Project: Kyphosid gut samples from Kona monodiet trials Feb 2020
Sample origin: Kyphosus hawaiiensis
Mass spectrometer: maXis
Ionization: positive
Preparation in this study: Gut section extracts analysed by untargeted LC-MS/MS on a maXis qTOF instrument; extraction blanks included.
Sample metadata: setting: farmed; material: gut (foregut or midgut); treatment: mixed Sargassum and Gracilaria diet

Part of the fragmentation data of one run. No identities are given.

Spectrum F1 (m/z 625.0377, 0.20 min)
peak_mz = 393.970 415.973 455.988 475.993 477.989 540.006 558.016 622.029 623.031
RelativeIntensity = 3 2 3 3 5 13 4 100 18

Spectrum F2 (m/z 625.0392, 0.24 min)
peak_mz = 393.971 455.988 475.994 477.989 540.006 558.016 622.028 623.032
RelativeIntensity = 3 2 3 4 12 4 100 18

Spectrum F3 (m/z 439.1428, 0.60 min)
peak_mz = 129.016 169.986 170.970 182.079 183.082 184.095 185.042 185.960 186.943 188.035 277.090 278.094 291.069 292.074 313.052 439.143
RelativeIntensity = 2 10 13 24 4 1 5 1 2 1 44 4 12 1 2 100

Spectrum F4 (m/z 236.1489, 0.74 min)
peak_mz = 87.044 100.113 118.087 144.102 236.148
RelativeIntensity = 4 6 5 20 100

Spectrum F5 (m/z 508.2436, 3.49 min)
peak_mz = 86.097 104.053 130.068 159.077 173.128 174.133 175.090 177.087 197.126 199.072 201.123 202.127 203.084 213.125 217.081 245.077 308.129 332.163
RelativeIntensity = 10 15 7 6 100 7 28 12 5 5 49 7 16 5 8 7 10 15

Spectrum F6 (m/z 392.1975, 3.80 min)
peak_mz = 86.097 102.055 110.072 116.070 120.082 130.049 136.075 153.068 155.081 209.142 215.139 237.139 251.098 252.083 269.107 288.145 365.137 383.147
RelativeIntensity = 42 51 100 55 64 62 29 24 45 33 47 27 47 26 30 27 56 59

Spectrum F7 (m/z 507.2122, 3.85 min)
peak_mz = 86.097 102.055 120.080 136.076 141.102 150.058 156.103 167.080 173.129 183.111 201.123 202.128 213.089 215.138 229.117 243.132 261.090 262.091
RelativeIntensity = 8 4 9 7 4 16 7 9 5 9 100 6 13 4 18 4 27 5

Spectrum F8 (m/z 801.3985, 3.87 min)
peak_mz = 183.111 200.139 201.141 211.106 217.118 225.123 228.134 229.136 243.134 332.146 340.151 357.177 358.175 470.260 481.227 585.289 586.290 801.396
RelativeIntensity = 6 51 6 9 58 8 100 14 8 22 16 86 20 19 6 32 14 14

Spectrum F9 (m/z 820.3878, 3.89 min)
peak_mz = 187.144 215.139 229.093 327.096 329.183 343.162 344.120 345.121 412.186 457.205 540.243 541.232 558.252 559.253 653.323 654.313 671.334 820.389
RelativeIntensity = 43 28 40 17 17 13 100 11 11 25 13 25 60 20 12 14 23 30

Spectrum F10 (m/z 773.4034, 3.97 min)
peak_mz = 86.098 199.181 201.124 227.103 227.175 229.118 242.149 301.114 319.125 342.203 343.204 356.145 357.177 427.295 455.287 487.240 574.272 773.401
RelativeIntensity = 15 30 26 16 22 27 16 14 28 100 17 13 20 14 20 43 18 37

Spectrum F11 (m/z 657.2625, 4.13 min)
peak_mz = 86.098 124.078 173.092 174.095 209.058 253.081 270.109 284.160 287.135 299.142 343.166 344.168 347.099 427.164 464.217 465.226 466.229 587.291
RelativeIntensity = 5 5 100 7 6 11 5 5 14 6 69 23 5 5 31 19 12 17

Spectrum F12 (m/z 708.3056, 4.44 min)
peak_mz = 344.171 345.177 438.201 450.204 464.217 465.221 466.233 467.238 497.202 498.204 499.215 583.218 584.229 585.234 586.238 587.291 706.290 708.304
RelativeIntensity = 16 14 24 17 83 48 100 21 33 20 19 43 43 81 45 23 52 33

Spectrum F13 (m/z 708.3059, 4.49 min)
peak_mz = 343.166 344.173 345.180 438.204 439.206 450.206 464.218 465.224 466.233 467.237 499.214 585.237 586.241 587.245 587.284 588.291 706.294 708.305
RelativeIntensity = 15 13 10 19 9 15 61 43 100 36 19 76 38 13 26 8 8 50

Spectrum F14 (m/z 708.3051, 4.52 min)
peak_mz = 120.082 343.165 344.175 345.182 438.203 450.204 464.217 465.225 466.233 467.237 499.212 500.214 585.238 586.243 587.287 588.288 706.291 708.304
RelativeIntensity = 7 24 12 10 20 8 57 35 100 27 22 7 67 38 28 11 6 33

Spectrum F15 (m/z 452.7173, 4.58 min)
peak_mz = 116.071 127.087 180.103 197.074 285.124 286.130 297.122 299.141 319.657 343.170 344.173 345.178 392.197 436.190 438.200 439.207 450.204 451.208
RelativeIntensity = 100 8 10 7 10 7 9 27 8 10 19 12 6 10 34 10 39 13

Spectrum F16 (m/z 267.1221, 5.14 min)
peak_mz = 109.066 123.044 135.042 137.023 137.061 147.044 151.038 161.097 165.054 166.059 193.050 207.104
RelativeIntensity = 3 3 8 3 3 16 3 4 100 5 13 7

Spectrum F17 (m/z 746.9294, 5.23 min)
peak_mz = 126.022 128.017 319.243 337.254 338.255 355.263 356.266 462.267 463.266 480.278 481.279 482.275 483.285 498.286 499.296 500.291 542.252 543.255
RelativeIntensity = 35 3 4 13 5 17 5 14 5 100 28 9 2 16 4 2 5 2

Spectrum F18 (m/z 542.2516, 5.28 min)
peak_mz = 137.060 162.111 236.148 393.289 411.283 412.299 459.308 512.323 513.329 540.234 542.252
RelativeIntensity = 1 1 1 1 1 1 1 6 1 1 100

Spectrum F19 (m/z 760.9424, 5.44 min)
peak_mz = 148.004 201.164 208.062 321.258 339.270 464.283 465.286 466.285 482.296 483.299 486.266 487.268 488.267 504.275 505.281 522.286 523.288 524.288
RelativeIntensity = 11 3 3 3 7 100 27 10 8 3 44 14 5 30 11 49 15 5

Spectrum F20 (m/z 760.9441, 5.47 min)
peak_mz = 126.021 148.004 208.064 339.268 464.283 465.288 466.285 482.293 486.266 487.267 488.267 504.273 505.281 506.277 522.286 523.292 524.282 544.273
RelativeIntensity = 3 12 5 7 100 28 8 5 53 17 5 33 13 4 36 11 3 3

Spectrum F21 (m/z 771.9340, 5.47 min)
peak_mz = 148.004 464.284 465.289 466.283 486.210 486.265 487.268 488.265 504.276 505.278 506.276 518.203 522.287 523.290 524.288 525.286 544.270 545.267
RelativeIntensity = 14 30 9 5 3 100 26 8 67 20 7 3 97 26 10 2 22 7

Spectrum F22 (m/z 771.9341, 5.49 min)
peak_mz = 148.004 149.004 274.273 361.246 464.280 465.287 483.303 486.265 487.270 488.269 504.276 505.276 506.283 522.287 523.290 524.288 544.266 545.273
RelativeIntensity = 22 4 4 5 28 6 4 100 31 12 65 21 5 95 35 6 28 8

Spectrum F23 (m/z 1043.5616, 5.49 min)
peak_mz = 464.285 465.285 486.265 504.274 522.286 523.291 544.268 545.271 546.269 547.263 1043.563
RelativeIntensity = 6 2 5 8 12 4 100 30 9 2 6

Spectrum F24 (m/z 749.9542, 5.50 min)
peak_mz = 126.022 201.163 208.065 215.178 314.140 339.270 382.204 464.283 465.287 466.283 467.284 482.295 483.296 544.268
RelativeIntensity = 3 3 5 2 2 7 3 100 26 11 2 7 2 5

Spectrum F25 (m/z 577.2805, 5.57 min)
peak_mz = 142.939 160.946 184.073 457.327 458.336 475.298 475.346 538.247 556.262 575.264 577.278
RelativeIntensity = 8 1 1 1 1 1 1 1 1 2 100

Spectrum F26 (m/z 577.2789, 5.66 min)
peak_mz = 142.938 144.935 160.950 297.122 423.327 457.331 458.326 459.344 575.264 577.279
RelativeIntensity = 23 1 2 1 1 7 2 1 3 100

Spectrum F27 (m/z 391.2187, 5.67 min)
peak_mz = 104.969 122.980 145.102 147.116 173.130 355.263 373.208 374.210 389.266 391.217
RelativeIntensity = 21 10 6 6 5 7 18 8 5 100

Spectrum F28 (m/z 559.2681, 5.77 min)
peak_mz = 142.939 144.934 160.949 457.327 538.369 557.250 559.268
RelativeIntensity = 20 1 2 1 1 1 100

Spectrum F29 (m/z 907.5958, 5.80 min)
peak_mz = 381.315 382.319 399.327 400.329 417.337 418.340 419.344 435.347 436.351 497.293 498.296 515.304 516.306
RelativeIntensity = 6 2 23 6 100 29 4 19 6 22 7 14 4

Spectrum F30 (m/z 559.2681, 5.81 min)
peak_mz = 142.939 144.937 160.949 458.332 476.341 557.251 559.268
RelativeIntensity = 21 1 1 1 1 1 100

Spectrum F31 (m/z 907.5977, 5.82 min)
peak_mz = 363.303 381.313 399.326 400.330 417.336 418.340 419.342 435.347 436.349 497.294 498.296 499.295 515.305 516.304
RelativeIntensity = 2 9 25 9 100 29 6 18 7 22 9 2 14 4

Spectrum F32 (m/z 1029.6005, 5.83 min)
peak_mz = 381.317 399.326 400.330 417.336 418.341 419.346 435.348 436.350 497.293 498.294 499.292 515.303 516.305 517.302 559.266 869.688 870.691 949.649
RelativeIntensity = 5 18 6 100 26 8 30 7 38 12 4 28 9 3 3 5 3 2

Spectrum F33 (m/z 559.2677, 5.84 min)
peak_mz = 142.939 144.938 160.949 557.241 559.268
RelativeIntensity = 30 1 2 1 100

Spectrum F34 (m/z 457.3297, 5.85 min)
peak_mz = 105.069 112.074 116.070 121.102 143.084 158.083 159.083 175.121 251.177 265.192 269.188 352.322 363.301 378.299 379.302 396.309 455.383 457.330
RelativeIntensity = 5 5 41 6 7 29 6 12 6 4 7 5 5 24 5 41 100 42

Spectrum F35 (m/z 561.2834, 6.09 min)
peak_mz = 142.939 144.936 160.948 559.124 559.260 561.283
RelativeIntensity = 14 1 1 1 1 100

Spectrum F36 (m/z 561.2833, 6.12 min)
peak_mz = 142.939 144.937 160.950 559.120 559.267 561.283
RelativeIntensity = 15 1 1 1 1 100

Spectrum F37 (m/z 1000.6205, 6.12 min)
peak_mz = 126.022 341.285 401.342 402.345 403.348 466.299 467.302 468.300 481.298 482.302 484.309 485.312 921.664
RelativeIntensity = 2 4 62 17 3 100 29 8 15 5 9 3 2

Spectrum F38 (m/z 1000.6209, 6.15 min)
peak_mz = 126.022 341.285 401.342 402.345 403.348 466.298 467.301 468.300 481.298 482.300 484.308 485.313 920.663
RelativeIntensity = 2 4 66 18 4 100 26 7 17 5 10 3 2

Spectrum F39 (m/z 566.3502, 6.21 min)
peak_mz = 122.027 142.938 144.934 161.132 164.038 187.151 199.149 201.164 215.178 297.256 349.289 350.291 367.299 368.305 512.322 528.310 563.287 564.286
RelativeIntensity = 33 11 8 10 46 13 7 6 8 10 64 18 30 13 6 6 100 33

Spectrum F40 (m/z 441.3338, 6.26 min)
peak_mz = 439.322 439.368 441.334
RelativeIntensity = 5 7 100

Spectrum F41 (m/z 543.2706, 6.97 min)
peak_mz = 142.938 143.940 160.949 200.953 423.323 525.260 526.271 541.256 541.315 543.272
RelativeIntensity = 100 4 7 5 10 8 4 4 5 90

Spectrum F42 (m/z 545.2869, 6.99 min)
peak_mz = 142.939 144.934 160.947 423.321 543.274 545.288
RelativeIntensity = 100 3 3 2 16 95

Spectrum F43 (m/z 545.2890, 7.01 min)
peak_mz = 142.939 144.936 160.948 543.271 545.289
RelativeIntensity = 99 4 5 4 100

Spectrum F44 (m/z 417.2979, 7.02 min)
peak_mz = 81.070 399.288 417.298
RelativeIntensity = 4 13 100

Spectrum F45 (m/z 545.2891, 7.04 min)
peak_mz = 142.938 144.934 160.948 543.273 545.288
RelativeIntensity = 100 3 6 3 90

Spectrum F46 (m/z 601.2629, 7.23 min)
peak_mz = 270.987 345.024 601.262
RelativeIntensity = 5 1 100

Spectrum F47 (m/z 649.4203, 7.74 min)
peak_mz = 140.967 156.961 158.977 174.973 323.196 324.199 347.195 348.199 349.207 371.164 395.266 396.266 647.544
RelativeIntensity = 4 2 4 9 10 3 100 24 3 2 6 3 7

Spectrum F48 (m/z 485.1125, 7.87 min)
peak_mz = 209.082 347.194 482.262 485.112
RelativeIntensity = 5 6 5 100

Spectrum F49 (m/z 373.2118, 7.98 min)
peak_mz = 135.083 179.142 321.234 371.254 373.211
RelativeIntensity = 4 5 4 5 100

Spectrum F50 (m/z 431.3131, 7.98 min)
peak_mz = 167.105 174.972 189.013 373.210 374.215 428.250 429.261 431.313
RelativeIntensity = 5 5 7 49 16 9 13 100

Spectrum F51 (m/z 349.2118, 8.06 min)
peak_mz = 347.094 347.281 349.210
RelativeIntensity = 12 6 100

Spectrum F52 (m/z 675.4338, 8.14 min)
peak_mz = 184.072 349.211 350.216 351.216 373.211 375.227 397.260 649.546 675.433
RelativeIntensity = 3 100 18 4 9 17 2 2 2

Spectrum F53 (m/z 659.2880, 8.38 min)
peak_mz = 109.100 235.149 351.233 411.269 435.237 453.244 659.288
RelativeIntensity = 4 4 7 4 6 11 100

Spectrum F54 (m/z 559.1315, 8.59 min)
peak_mz = 184.886 223.065 287.006 357.069 358.071 559.131
RelativeIntensity = 2 3 2 3 2 100

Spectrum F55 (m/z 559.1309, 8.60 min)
peak_mz = 80.948 158.961 184.888 216.920 223.065 224.064 225.059 226.048 301.056 357.072 358.061 557.400 559.130
RelativeIntensity = 2 1 2 1 2 2 2 1 2 2 1 1 100

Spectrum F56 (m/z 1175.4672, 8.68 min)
peak_mz = 587.229 588.231 589.244 590.249 591.250
RelativeIntensity = 60 23 100 38 8

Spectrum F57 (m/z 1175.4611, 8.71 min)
peak_mz = 587.230 588.233 589.245 590.248 591.253
RelativeIntensity = 100 34 75 26 5

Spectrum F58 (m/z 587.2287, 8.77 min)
peak_mz = 455.222 481.204 482.209 483.216 484.225 485.233 486.237 511.213 512.217 513.227 514.233 527.213 528.214 529.225 543.241 544.242 545.254 587.229
RelativeIntensity = 4 4 5 15 13 9 6 15 7 11 7 10 4 11 14 5 13 100

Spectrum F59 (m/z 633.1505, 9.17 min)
peak_mz = 184.888 223.063 226.043 285.011 287.006 299.061 301.057 355.072 356.073 357.066 633.149
RelativeIntensity = 1 2 1 1 1 2 1 2 1 3 100

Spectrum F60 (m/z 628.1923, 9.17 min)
peak_mz = 184.889 223.065 224.064 225.044 266.996 281.048 285.007 287.003 299.064 355.069 356.071 357.069 359.026 371.099 372.100 373.088 429.089 625.033
RelativeIntensity = 9 67 16 31 13 17 38 10 40 100 29 17 10 25 9 9 10 13

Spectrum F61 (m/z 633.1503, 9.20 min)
peak_mz = 145.052 184.883 200.954 223.068 225.040 287.006 299.063 300.069 347.100 355.070 356.071 357.079 360.028 361.031 431.089 631.463 633.150
RelativeIntensity = 1 1 1 1 2 1 1 1 1 3 1 3 1 2 1 1 100

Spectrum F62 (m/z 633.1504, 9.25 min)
peak_mz = 223.064 225.060 285.010 286.011 287.005 299.060 300.060 301.062 355.071 356.069 357.068 358.066 360.031 361.024 372.104 373.098 431.086 633.149
RelativeIntensity = 2 1 1 1 1 1 1 2 2 1 4 1 1 1 1 1 1 100

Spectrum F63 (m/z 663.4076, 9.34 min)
peak_mz = 136.062 162.906 164.920 171.015 284.815 607.340 608.352 663.409
RelativeIntensity = 3 4 3 3 4 5 4 100

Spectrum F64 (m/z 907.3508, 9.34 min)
peak_mz = 515.192 907.351
RelativeIntensity = 1 100

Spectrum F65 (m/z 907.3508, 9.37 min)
peak_mz = 515.198 907.349
RelativeIntensity = 2 100

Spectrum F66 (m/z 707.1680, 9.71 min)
peak_mz = 184.890 224.066 284.812 357.067 704.615 705.614 707.168
RelativeIntensity = 3 3 3 3 3 4 100

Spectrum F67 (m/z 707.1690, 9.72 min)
peak_mz = 223.065 224.063 299.065 302.062 355.067 357.071 359.033 371.162 704.615 707.169
RelativeIntensity = 2 1 1 1 2 3 1 1 1 100

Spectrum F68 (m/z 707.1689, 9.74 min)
peak_mz = 223.067 225.061 285.009 297.081 299.066 300.061 301.052 303.021 343.014 355.066 356.066 357.070 360.035 372.101 431.086 704.618 705.619 707.169
RelativeIntensity = 1 1 1 1 1 1 1 1 1 1 1 2 1 1 1 1 1 100

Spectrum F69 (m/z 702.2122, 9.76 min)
peak_mz = 223.063 225.041 281.050 285.010 297.083 299.061 300.064 341.014 355.069 356.071 357.073 359.029 360.030 361.028 371.103 373.107 429.091 430.089
RelativeIntensity = 48 24 10 20 18 44 12 10 100 52 18 47 23 19 14 10 32 14

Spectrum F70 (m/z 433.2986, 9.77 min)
peak_mz = 164.986 179.001 180.981 194.996 196.978 197.012 198.014 198.991 210.991 213.006 214.006 214.986 229.001 231.019 232.993 247.011 267.091 433.298
RelativeIntensity = 34 54 29 63 16 64 14 36 24 57 14 50 100 15 19 23 18 20

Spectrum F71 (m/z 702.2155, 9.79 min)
peak_mz = 149.045 167.054 223.063 224.067 225.045 285.011 299.063 300.063 341.017 355.069 356.070 357.065 359.030 360.028 361.032 371.101 373.096 429.087
RelativeIntensity = 12 15 50 15 19 34 58 13 15 100 41 24 49 17 12 36 11 24

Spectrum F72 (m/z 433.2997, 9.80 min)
peak_mz = 164.985 179.001 180.001 180.981 194.996 195.998 196.975 197.011 198.991 210.991 213.006 214.987 229.002 232.994 247.012 267.087 281.105 433.296
RelativeIntensity = 27 53 16 32 59 15 34 73 39 33 60 52 100 18 42 22 15 29

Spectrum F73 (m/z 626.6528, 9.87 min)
peak_mz = 190.901 351.965 382.329 393.977 415.971 456.987 477.001 477.993 478.993 479.990 541.012 542.012 559.030 560.020 622.036 623.031 624.035 625.035
RelativeIntensity = 14 4 4 4 6 5 7 5 5 4 10 8 5 5 4 100 98 16

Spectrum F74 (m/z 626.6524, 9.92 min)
peak_mz = 190.902 291.938 311.297 351.958 393.972 394.974 476.997 477.994 478.994 540.005 541.010 542.011 559.019 560.018 622.030 623.032 624.034 625.040
RelativeIntensity = 14 3 3 4 6 3 5 3 6 5 12 8 5 5 4 100 84 11
